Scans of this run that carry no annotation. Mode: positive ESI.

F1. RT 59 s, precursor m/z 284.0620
74.0062 10
109.0302 7
116.0523 7
120.0135 6
121.0310 16
130.0474 11
153.0042 63
155.0008 10
162.0205 21
164.1073 10
177.1031 14
196.0468 100
197.0460 6
198.0376 10
225.0259 33
242.0493 17
250.1161 13
267.1302 6

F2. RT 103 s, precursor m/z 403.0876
105.0329 13
106.0364 3
171.0798 2
198.0466 2
202.0457 4
221.1251 4
223.0928 14
223.1372 2
224.0291 100
224.1403 4
225.0350 7
225.1059 5
227.0878 8
227.1246 3
295.1010 4
300.0799 3

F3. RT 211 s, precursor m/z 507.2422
265.1051 5
267.1219 2
273.0757 4
293.1475 21
294.1489 3
331.2092 100
332.2133 19
333.2144 2
507.2383 6

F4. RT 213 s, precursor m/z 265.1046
79.0555 6
91.0521 9
95.0145 6
103.0534 8
105.0671 6
122.0957 10
125.0930 6
131.0847 7
134.0595 5
148.1230 7
150.0923 20
153.0228 7
159.0783 6
173.0964 6
175.1085 8
209.0474 5
227.0580 8
265.1044 100

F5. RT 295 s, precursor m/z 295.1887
107.0877 5
119.0861 5
133.0674 6
133.0981 5
137.0590 4
145.1005 4
157.1031 8
159.1184 10
165.0583 5
169.1015 7
173.0981 4
187.1091 5
205.1202 6
215.1076 9
235.1720 5
243.1036 5
245.1564 4
295.1876 100

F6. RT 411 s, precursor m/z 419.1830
146.9813 16
221.0542 8
254.2504 8
285.1127 6
321.1432 20
322.1427 4
419.1831 100

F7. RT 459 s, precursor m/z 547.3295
263.0461 6
319.1100 30
320.1130 5
375.1721 100
376.1760 23
377.1797 3
431.2349 35
432.2379 10
487.2968 12
488.3005 4
509.2803 9
510.2865 2

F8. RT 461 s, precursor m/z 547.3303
263.0473 8
319.1097 30
320.1130 7
375.1721 100
376.1758 23
377.1778 3
431.2343 32
432.2379 10
487.2968 10
488.3008 4
509.2784 10

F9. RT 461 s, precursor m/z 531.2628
263.0467 2
319.1094 4
320.1111 1
375.1703 10
376.1729 4
377.1810 1
431.2409 4
432.2410 2
529.3687 2
531.2617 100

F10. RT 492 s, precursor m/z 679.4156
325.1953 4
679.4187 100

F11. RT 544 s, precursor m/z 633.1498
356.0712 1
357.0658 2
633.1495 100

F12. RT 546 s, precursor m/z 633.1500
633.1491 100

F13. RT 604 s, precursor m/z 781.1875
223.0645 4
224.0656 3
225.0563 3
281.0514 3
283.0466 2
285.0107 3
286.0126 2
299.0652 4
300.0630 2
341.0210 2
343.0135 2
355.0736 6
356.0712 5
357.0687 7
358.0670 3
359.0306 2
371.1027 3
781.1877 100

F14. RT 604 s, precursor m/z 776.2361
223.0646 33
266.9986 12
281.0518 32
285.0082 18
297.0835 11
299.0617 46
300.0616 16
341.0201 17
355.0713 100
356.0717 30
357.0695 25
359.0291 38
360.0283 12
371.1025 41
372.0994 13
429.0876 27
430.0860 11
445.1234 12

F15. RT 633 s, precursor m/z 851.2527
223.0620 22
225.0458 11
266.9979 8
281.0527 20
285.0097 12
297.0822 9
299.0619 32
341.0167 12
355.0706 100
356.0703 34
357.0701 16
359.0284 26
371.1016 30
372.1025 10
373.1000 10
429.0879 22
430.0916 11
445.1183 8

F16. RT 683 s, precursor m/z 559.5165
559.1306 5
559.5183 100

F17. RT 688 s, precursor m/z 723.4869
439.2089 2
495.2650 10
496.2733 3
551.3286 11
552.3312 4
607.3921 9
608.3993 5
663.4562 8
664.4590 4
685.4380 100
686.4402 34
687.4454 7

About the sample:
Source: Homo sapiens
Acquired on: maXis
Treatment: before probiotic supplement
Method: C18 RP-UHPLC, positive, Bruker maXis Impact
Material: urine
Clinical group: pregnant
Dataset: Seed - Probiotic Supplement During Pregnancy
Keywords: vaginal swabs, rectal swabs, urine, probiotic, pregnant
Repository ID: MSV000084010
